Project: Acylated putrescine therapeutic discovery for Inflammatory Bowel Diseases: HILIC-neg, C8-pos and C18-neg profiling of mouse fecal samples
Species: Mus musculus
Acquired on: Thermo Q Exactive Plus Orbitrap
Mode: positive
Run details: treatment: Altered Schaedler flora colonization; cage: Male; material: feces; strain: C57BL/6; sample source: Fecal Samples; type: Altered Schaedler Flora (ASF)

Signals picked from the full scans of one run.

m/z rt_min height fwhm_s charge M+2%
583.452 8.76 1.6e6 4 1 13
665.533 8.82 1.4e6 5 1 11
760.586 8.82 1.7e7 4 1 12
782.567 8.82 2.1e6 3 1 -
766.575 8.82 1.5e6 4 1 -
634.541 8.86 4.1e7 3 1 10
639.496 8.86 3.8e7 5 1 10
648.556 8.86 5.9e6 4 1 11
768.577 8.86 4.2e6 3 1 14
655.470 8.86 3.1e6 4 1 11
617.514 8.86 1.4e6 4 1 10
864.654 8.90 2.2e6 3 1 16
579.441 8.90 2.1e6 5 1 10
610.185 8.93 2.7e6 3 1 42
397.383 8.93 1.9e6 5 1 6
540.536 8.96 2.6e6 4 1 8
786.601 8.97 1.3e7 4 1 14
810.601 9.00 1.8e6 4 1 -
615.496 9.03 2.4e7 4 1 9
610.541 9.03 1.8e7 3 1 9
624.556 9.03 3.0e6 4 1 11
631.470 9.03 2.0e6 4 1 12
490.462 9.06 1.7e6 4 1 7
565.567 9.07 1.8e6 4 1 8
593.457 9.10 5.8e6 3 1 10
615.439 9.10 2.8e6 4 1 10
548.504 9.12 1.3e7 4 1 8
562.520 9.12 2.8e6 3 1 9
553.459 9.12 2.0e6 3 1 10
840.654 9.12 5.8e6 3 1 15
818.672 9.12 4.8e6 4 1 14
763.570 9.12 3.0e6 3 1 14
650.572 9.15 2.5e6 5 1 12
636.556 9.15 2.4e7 3 1 10
641.512 9.15 1.9e7 4 1 10
657.486 9.15 1.6e6 5 1 15
551.503 9.15 3.1e6 4 1 8
663.454 9.17 6.7e7 3 1 11
680.480 9.17 3.1e7 3 1 11
694.496 9.17 1.2e7 5 1 12
685.435 9.17 7.2e6 5 1 14
721.507 9.17 5.0e6 4 1 15
866.669 9.19 4.5e6 4 1 17
591.496 9.19 4.2e6 6 - -
586.541 9.19 4.2e6 5 1 8
844.687 9.19 4.1e6 4 1 17
592.499 9.20 1.8e6 6 1 -
693.564 9.24 1.9e6 5 1 11
824.659 9.25 2.7e6 3 1 15
788.617 9.25 2.4e6 4 1 15
612.557 9.32 7.6e6 3 1 9
617.512 9.32 7.3e6 4 1 9
626.572 9.32 1.5e6 3 1 8
854.670 9.33 4.4e6 4 1 18
832.688 9.34 3.5e6 3 1 16
580.546 9.35 1.7e6 3 1 9
643.528 9.44 9.7e6 5 1 11
638.572 9.44 6.9e6 4 1 10
684.204 9.51 2.5e6 3 1 48
868.686 9.53 7.2e6 4 1 16
846.704 9.53 4.9e6 4 1 17
579.535 9.57 5.4e6 4 1 9
628.588 9.58 1.8e6 5 1 -
619.528 9.60 1.2e7 6 1 -
614.573 9.61 7.4e6 5 1 -
852.691 9.64 1.6e6 4 1 16
684.651 9.71 2.1e6 4 1 11
706.633 9.72 2.2e6 4 1 -
626.591 9.78 2.2e6 3 1 11
668.656 9.88 2.7e6 4 1 12
690.638 9.88 2.4e6 4 1 11
647.459 9.96 1.8e7 4 1 11
607.566 9.97 2.1e6 4 1 -
647.559 10.00 6.1e6 5 1 10
642.604 10.00 3.7e6 6 1 -
631.564 10.05 4.3e6 4 1 9
609.582 10.05 2.2e6 4 1 10
758.222 10.09 1.7e6 4 1 57
837.658 10.19 2.9e6 4 1 -
832.703 10.21 1.7e6 4 1 21
567.457 10.21 1.5e6 3 1 -
672.627 10.28 2.0e6 4 1 -
650.645 10.29 4.6e6 4 1 17
648.608 10.32 5.3e6 4 1 13
653.563 10.32 3.4e6 4 1 13
744.593 10.32 1.6e6 3 1 15
633.580 10.36 1.4e6 4 1 9
659.595 10.44 6.1e6 4 1 11
654.640 10.45 1.5e6 4 1 13
637.613 10.45 3.5e6 4 1 12
562.535 10.46 7.0e6 4 1 9
545.509 10.46 1.9e6 5 1 11
814.671 10.47 4.3e6 4 1 18
819.627 10.47 3.9e6 4 1 18
934.748 10.52 8.0e6 5 1 19
948.764 10.70 6.3e6 5 1 19
661.611 10.76 1.8e6 4 1 11
812.656 10.77 3.5e6 3 1 18
817.611 10.77 3.4e6 3 1 18
665.645 10.83 1.6e6 5 1 12
